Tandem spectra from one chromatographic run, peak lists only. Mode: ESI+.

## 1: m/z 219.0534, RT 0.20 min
mz[54.9849] = 28 | mz[56.9628] = 28 | mz[71.9500] = 28 | mz[98.9697] = 1000 | mz[99.9758] = 21 | mz[116.9788] = 36 | mz[158.9876] = 260 | mz[159.0228] = 152 | mz[176.9980] = 82 | mz[177.0320] = 39 | mz[203.1304] = 46

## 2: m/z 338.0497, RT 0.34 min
mz[71.0337] = 163 | mz[73.0311] = 35 | mz[88.0593] = 162 | mz[90.0566] = 32 | mz[105.0843] = 28 | mz[124.0337] = 31 | mz[177.0323] = 1000 | mz[179.0295] = 857 | mz[196.0558] = 23 | mz[232.0291] = 65 | mz[285.0308] = 120

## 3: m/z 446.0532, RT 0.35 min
mz[71.0378] = 55 | mz[88.0645] = 74 | mz[177.0433] = 663 | mz[179.0399] = 1000 | mz[181.0375] = 187 | mz[196.0651] = 43 | mz[230.0468] = 72 | mz[232.0431] = 137 | mz[234.0413] = 50 | mz[283.0480] = 127 | mz[285.0462] = 658 | mz[287.0442] = 396 | mz[336.0536] = 85 | mz[338.0523] = 362 | mz[340.0466] = 518 | mz[391.0509] = 53 | mz[393.0496] = 70 | mz[446.0553] = 83

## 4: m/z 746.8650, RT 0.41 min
mz[114.8936] = 305 | mz[236.9194] = 225 | mz[272.8275] = 378 | mz[292.8718] = 553 | mz[294.8727] = 1000 | mz[300.9468] = 253 | mz[310.8410] = 556 | mz[392.8524] = 206 | mz[452.8009] = 466 | mz[468.7837] = 399 | mz[490.8251] = 302 | mz[550.7847] = 307 | mz[550.8163] = 352 | mz[566.7392] = 366 | mz[566.7604] = 609 | mz[572.8406] = 239 | mz[648.7552] = 954 | mz[746.8597] = 210

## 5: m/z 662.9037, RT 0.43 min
mz[136.9390] = 297 | mz[218.9458] = 347 | mz[220.9402] = 328 | mz[292.8746] = 409 | mz[294.8756] = 389 | mz[300.9459] = 421 | mz[302.9452] = 354 | mz[318.9199] = 556 | mz[400.9204] = 283 | mz[464.9490] = 256 | mz[466.7791] = 633 | mz[466.9540] = 257 | mz[482.9278] = 644 | mz[498.8946] = 293 | mz[564.7635] = 1000 | mz[564.9277] = 645 | mz[564.9535] = 279 | mz[662.9059] = 654

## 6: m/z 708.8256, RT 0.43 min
mz[136.9378] = 245 | mz[218.9416] = 203 | mz[234.9162] = 489 | mz[292.8677] = 28 | mz[316.9180] = 507 | mz[332.8931] = 571 | mz[414.8938] = 391 | mz[430.8762] = 90 | mz[512.8716] = 630 | mz[528.8414] = 187 | mz[528.8588] = 51 | mz[610.8087] = 55 | mz[610.8472] = 1000 | mz[708.8297] = 641

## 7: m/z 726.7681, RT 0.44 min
mz[136.9402] = 594 | mz[218.9409] = 718 | mz[234.9173] = 690 | mz[236.9147] = 412 | mz[284.9696] = 386 | mz[292.8723] = 1000 | mz[300.9503] = 504 | mz[316.9167] = 386 | mz[332.8972] = 634 | mz[334.8944] = 624 | mz[432.8753] = 618 | mz[448.8242] = 508 | mz[464.9442] = 517 | mz[480.9271] = 376 | mz[530.8413] = 726 | mz[628.7861] = 651 | mz[628.8065] = 508 | mz[628.8281] = 401

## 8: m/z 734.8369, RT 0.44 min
mz[112.8959] = 232 | mz[218.9393] = 362 | mz[276.9060] = 290 | mz[292.8765] = 1000 | mz[300.9412] = 235 | mz[308.8445] = 347 | mz[316.9146] = 408 | mz[456.8818] = 959 | mz[472.8558] = 399 | mz[472.8762] = 126 | mz[538.8776] = 180 | mz[538.8961] = 359 | mz[554.8602] = 514 | mz[570.8314] = 406 | mz[570.8605] = 139 | mz[578.8835] = 140 | mz[636.8532] = 439 | mz[734.8281] = 644

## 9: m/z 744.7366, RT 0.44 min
mz[136.9393] = 353 | mz[292.8659] = 344 | mz[294.8822] = 1000 | mz[300.9385] = 262 | mz[302.9398] = 409 | mz[316.9215] = 508 | mz[318.9128] = 843 | mz[400.9272] = 269 | mz[464.9428] = 434 | mz[466.7855] = 725 | mz[482.9444] = 443 | mz[490.8237] = 557 | mz[548.7774] = 943 | mz[564.9213] = 319 | mz[578.8801] = 242 | mz[586.7882] = 488 | mz[646.8339] = 256 | mz[744.7342] = 732

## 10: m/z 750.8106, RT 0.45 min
mz[234.9225] = 90 | mz[292.8740] = 878 | mz[308.8527] = 237 | mz[316.9229] = 92 | mz[332.8979] = 87 | mz[390.8484] = 111 | mz[398.9092] = 86 | mz[414.8946] = 293 | mz[456.8805] = 231 | mz[472.8628] = 305 | mz[488.8371] = 134 | mz[496.9028] = 164 | mz[496.9196] = 135 | mz[554.8575] = 304 | mz[570.8292] = 592 | mz[610.8528] = 128 | mz[652.8411] = 238 | mz[750.8090] = 1000

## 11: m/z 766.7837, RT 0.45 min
mz[136.9417] = 140 | mz[218.9416] = 118 | mz[292.8744] = 643 | mz[300.9424] = 115 | mz[308.8488] = 231 | mz[316.9187] = 423 | mz[332.8991] = 224 | mz[390.8610] = 202 | mz[406.8309] = 124 | mz[414.9011] = 125 | mz[472.8564] = 382 | mz[488.8275] = 734 | mz[512.8733] = 134 | mz[570.8360] = 625 | mz[586.8019] = 512 | mz[594.8859] = 250 | mz[668.8022] = 346 | mz[766.7782] = 1000

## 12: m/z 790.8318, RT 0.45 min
mz[136.9401] = 139 | mz[218.9432] = 193 | mz[234.9174] = 324 | mz[300.9381] = 72 | mz[316.9199] = 658 | mz[332.8932] = 453 | mz[398.9200] = 143 | mz[414.8967] = 491 | mz[496.9022] = 509 | mz[512.8730] = 431 | mz[528.8403] = 67 | mz[594.8762] = 761 | mz[610.8480] = 607 | mz[626.8035] = 66 | mz[692.7971] = 28 | mz[692.8569] = 345 | mz[741.4229] = 43 | mz[790.8244] = 1000

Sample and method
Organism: Homo sapiens
Sample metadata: treatment: before aromatase inhibitor therapy; time: baseline; method: positive mode; clinical group: no significant arthralgia, stayed on therapy; material: serum
Study: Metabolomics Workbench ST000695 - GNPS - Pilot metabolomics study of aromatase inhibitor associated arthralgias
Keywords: Metabolomics Workbench, ST000695, MS analysis
